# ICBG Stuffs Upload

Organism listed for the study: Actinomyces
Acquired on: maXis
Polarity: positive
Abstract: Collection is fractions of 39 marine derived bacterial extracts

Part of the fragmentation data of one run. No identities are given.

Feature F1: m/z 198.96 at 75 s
>70% | 138.95
30-70% | 156.96 158.97 174.98
10-30% | 113.98 120.95 130.48 131.98 176.97 176.99

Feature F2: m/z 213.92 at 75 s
>70% | 133.98
30-70% | 45.79 104.96 134.48 134.95
10-30% | 111.97 138.96 142.98 163.97 188.99

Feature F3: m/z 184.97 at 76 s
>70% | 115.97 133.98
30-70% | 98.96 106.97 120.95 124.98 134.47 135.48 142.98 163.97

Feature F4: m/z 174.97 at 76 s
>70% | 138.95 156.96
30-70% | 107.46 119.63 120.95 120.97 133.98 140.96 174.97 175.00

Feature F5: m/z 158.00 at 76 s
>70% | 133.98
30-70% | 97.96 125.47
10-30% | 98.46 116.47 116.97 134.00 134.95 134.98 143.99

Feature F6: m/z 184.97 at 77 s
>70% | 115.97 133.98
30-70% | 97.96
10-30% | 98.40 98.46 100.95 124.98 128.94 134.98 154.96

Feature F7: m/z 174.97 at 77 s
>70% | 138.95 174.97
30-70% | 156.96 157.96
10-30% | 115.01 120.95 125.48 134.94 140.96 154.95

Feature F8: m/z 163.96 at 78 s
>70% | 133.98
30-70% | 88.95 97.96 103.63 106.97 115.97 124.95 124.98 142.99 156.96

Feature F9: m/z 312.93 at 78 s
>70% | 276.91
30-70% | 258.90 290.90
10-30% | 230.37 261.42 264.37 270.91 286.90 294.92 295.92

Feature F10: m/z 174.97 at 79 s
>70% | 138.95 156.96 174.97
30-70% | 97.96 116.93 117.01 120.95 134.94 140.96 143.99

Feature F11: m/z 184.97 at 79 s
>70% | 115.97 133.98
30-70% | 88.95 106.96 120.96 125.48 138.97 142.99 171.01
10-30% | 116.47

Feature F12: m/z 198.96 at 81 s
>70% | 156.96
30-70% | 174.97
10-30% | 53.02 116.98 120.95 140.96 158.97 168.92 176.99 195.00

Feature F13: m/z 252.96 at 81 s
>70% | 234.95
30-70% | 198.93 216.94 236.94
10-30% | 178.92 199.42 199.92 207.09 208.93 235.94

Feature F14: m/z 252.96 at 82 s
>70% | 198.92 216.94 234.95
30-70% | 236.95
10-30% | 174.98 182.91 200.92 208.92 235.95 252.96

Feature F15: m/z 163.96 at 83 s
>70% | 124.97
30-70% | 97.99 98.46 106.97 116.93 133.98 134.94 138.95 142.98 152.95

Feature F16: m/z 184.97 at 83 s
>70% | 124.97 142.98
30-70% | 106.97 107.44 108.61 113.96 115.97 133.98 163.96 166.96

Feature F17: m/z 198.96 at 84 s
>70% | 156.96 174.98
30-70% | 50.59 138.95
10-30% | 89.94 102.64 122.95 134.94 152.43 158.54

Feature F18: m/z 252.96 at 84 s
>70% | 198.93 234.95
30-70% | 216.94 235.95
10-30% | 60.79 97.95 112.97 151.83 200.93 252.96

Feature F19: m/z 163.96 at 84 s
>70% | 124.97
30-70% | 106.96 116.47 117.94 133.98 136.95 142.98 152.95
10-30% | 120.94 143.99

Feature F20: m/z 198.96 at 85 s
>70% | 174.98
30-70% | 120.95 134.94 138.95 140.96 156.97 176.98
10-30% | 58.20 96.52 158.96

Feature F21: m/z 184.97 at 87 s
>70% | 133.98
30-70% | 97.96 115.97 124.97 142.98
10-30% | 138.87 143.99 154.95 156.98 172.97

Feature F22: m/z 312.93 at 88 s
>70% | 294.92
30-70% | 191.94 224.89 236.87 245.87 254.88 258.90 269.91 275.87 276.90

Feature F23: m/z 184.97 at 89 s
>70% | 124.97 133.98
30-70% | 115.97 134.97 152.96
10-30% | 88.95 106.96 133.99 134.94 164.96

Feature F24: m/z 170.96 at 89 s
>70% | 117.98 152.95
30-70% | 69.05 113.20 116.93 118.94 124.97 133.97 134.94 136.95

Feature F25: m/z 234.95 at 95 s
>70% | 234.95
30-70% | 155.92 164.93 168.43 168.92 180.92 199.93 200.92 216.94 222.94

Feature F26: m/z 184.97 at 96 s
>70% | 115.97 133.98
30-70% | 60.65 63.59 87.42 97.96 106.96 142.99 156.97 174.99

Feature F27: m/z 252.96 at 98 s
>70% | 234.95
30-70% | 198.93 216.95
10-30% | 112.38 160.91 176.91 180.92 200.93 203.94 235.94

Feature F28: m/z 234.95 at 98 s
>70% | 234.95
30-70% | 198.93 208.93 216.94
10-30% | 134.94 171.46 178.92 200.93 201.45 231.93

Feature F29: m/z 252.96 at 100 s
>70% | 216.94 234.95
30-70% | 198.93 252.95
10-30% | 111.84 129.97 140.94 180.92 200.94 235.95

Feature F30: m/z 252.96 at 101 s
>70% | 198.93 234.95
30-70% | 216.93
10-30% | 100.08 180.92 182.91 199.93 200.92 201.92 252.95

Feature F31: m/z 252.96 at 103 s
>70% | 216.94
30-70% | 198.93 234.95
10-30% | 157.93 160.90 181.91 195.12 208.93 239.93 242.92

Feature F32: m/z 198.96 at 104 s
>70% | 138.95
30-70% | 59.65 156.97 174.97
10-30% | 122.95 131.97 136.99 150.96 152.95 192.99

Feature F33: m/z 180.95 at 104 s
>70% | 134.98
30-70% | 97.96 100.93 110.97 141.96 142.95 145.03 145.46
10-30% | 116.93 173.92

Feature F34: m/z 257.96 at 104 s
>70% | 234.95 236.95
30-70% | 130.08 133.98 170.96 185.93 194.91 198.92 200.92 216.94

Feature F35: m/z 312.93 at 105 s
>70% | 258.90
30-70% | 215.44 218.43 227.39 238.93 276.91 276.94 286.91 290.89 294.91

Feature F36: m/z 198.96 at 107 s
>70% | 138.95 174.97
30-70% | 176.98
10-30% | 120.96 122.95 139.95 140.96 156.96 158.96 194.99

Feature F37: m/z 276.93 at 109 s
>70% | 198.93
30-70% | 65.44 132.07 134.94 181.93 189.15 194.90 211.95 216.94 217.94

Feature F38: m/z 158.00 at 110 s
>70% | 124.97 133.98
30-70% | 75.24 107.46 113.96 114.46 115.76 116.97 125.47 142.98

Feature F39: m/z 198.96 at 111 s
>70% | 174.97
30-70% | 156.96 176.98
10-30% | 45.69 79.28 105.00 121.96 137.99 140.96 166.96

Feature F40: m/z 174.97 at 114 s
>70% | 156.96 174.97
30-70% | 122.95 138.95 140.96
10-30% | 73.47 77.09 97.99 158.96 163.96

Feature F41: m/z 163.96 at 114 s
>70% | 133.98
30-70% | 67.38 89.00 95.98 107.96 116.96 124.98 127.95 138.95 159.95

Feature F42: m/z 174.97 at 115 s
>70% | 138.95 174.97
30-70% | 106.97 116.93 120.95 134.94 138.97 156.97 158.97
10-30% | 121.95

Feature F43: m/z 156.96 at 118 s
>70% | 133.98
30-70% | 49.64 89.49 106.97 107.47 115.97 116.47 124.97 134.98 142.99

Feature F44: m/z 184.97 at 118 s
>70% | 124.97
30-70% | 106.96 133.98 134.98 141.96 142.98 143.48 154.95
10-30% | 136.95 143.99

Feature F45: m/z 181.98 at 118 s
>70% | 97.96 133.98
30-70% | 88.89 88.95 115.97 124.98 127.94 134.94 142.98 172.97

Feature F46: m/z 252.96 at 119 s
>70% | 216.94 234.95
30-70% | 198.93 217.94 252.96
10-30% | 133.91 138.96 199.92 200.93 208.93

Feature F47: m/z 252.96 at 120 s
>70% | 198.93 216.94 234.95
30-70% | 236.94 252.96
10-30% | 55.75 180.92 180.94 199.93 218.94

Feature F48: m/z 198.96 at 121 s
>70% | 174.97
30-70% | 156.96
10-30% | 58.13 63.78 94.22 121.95 138.95 140.97 158.97 160.47

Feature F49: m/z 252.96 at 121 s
>70% | 198.93 234.95
30-70% | 200.93 208.93 216.94 235.96 236.94
10-30% | 132.29 203.38 231.93

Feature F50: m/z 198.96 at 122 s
>70% | 138.96 156.96 174.97
30-70% | 116.94 116.97 120.97 140.96 153.45 157.97 158.96

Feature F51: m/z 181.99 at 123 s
>70% | 124.97 133.98
30-70% | 88.96 96.26 97.98 109.10 134.94 142.98 163.96 172.97

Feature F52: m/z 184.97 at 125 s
>70% | 133.98
30-70% | 106.96 115.97 120.95 174.99
10-30% | 88.96 124.97 134.48 142.98 172.98

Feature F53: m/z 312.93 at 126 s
>70% | 276.91
30-70% | 124.27 166.54 186.44 225.91 246.86 282.91 286.90 294.91 312.93

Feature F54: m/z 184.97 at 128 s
>70% | 124.97 133.98 142.98
30-70% | 97.96 106.97 116.47 120.96 134.98 142.96 154.96

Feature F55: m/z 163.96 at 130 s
>70% | 115.97
30-70% | 89.45 102.95 106.96 107.96 124.01 124.97 127.95 133.98
10-30% | 136.92

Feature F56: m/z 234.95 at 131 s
>70% | 198.93 234.95
30-70% | 132.91 150.91 192.93 206.91
10-30% | 116.93 162.42 168.98 180.91

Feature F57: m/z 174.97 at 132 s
>70% | 138.95
30-70% | 140.96 156.96 174.97
10-30% | 86.59 88.96 90.92 97.96 116.93 170.96

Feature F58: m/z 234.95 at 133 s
>70% | 234.95
30-70% | 186.94 198.92 216.94
10-30% | 116.93 125.62 138.93 146.92 203.93 208.95

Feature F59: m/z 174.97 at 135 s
>70% | 134.94 156.96
30-70% | 115.97 122.95 127.94 138.95 174.97
10-30% | 106.97 118.94 147.00

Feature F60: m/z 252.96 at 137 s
>70% | 198.93
30-70% | 200.92 216.94 234.95 235.94 252.95
10-30% | 94.67 138.97 180.92 208.92
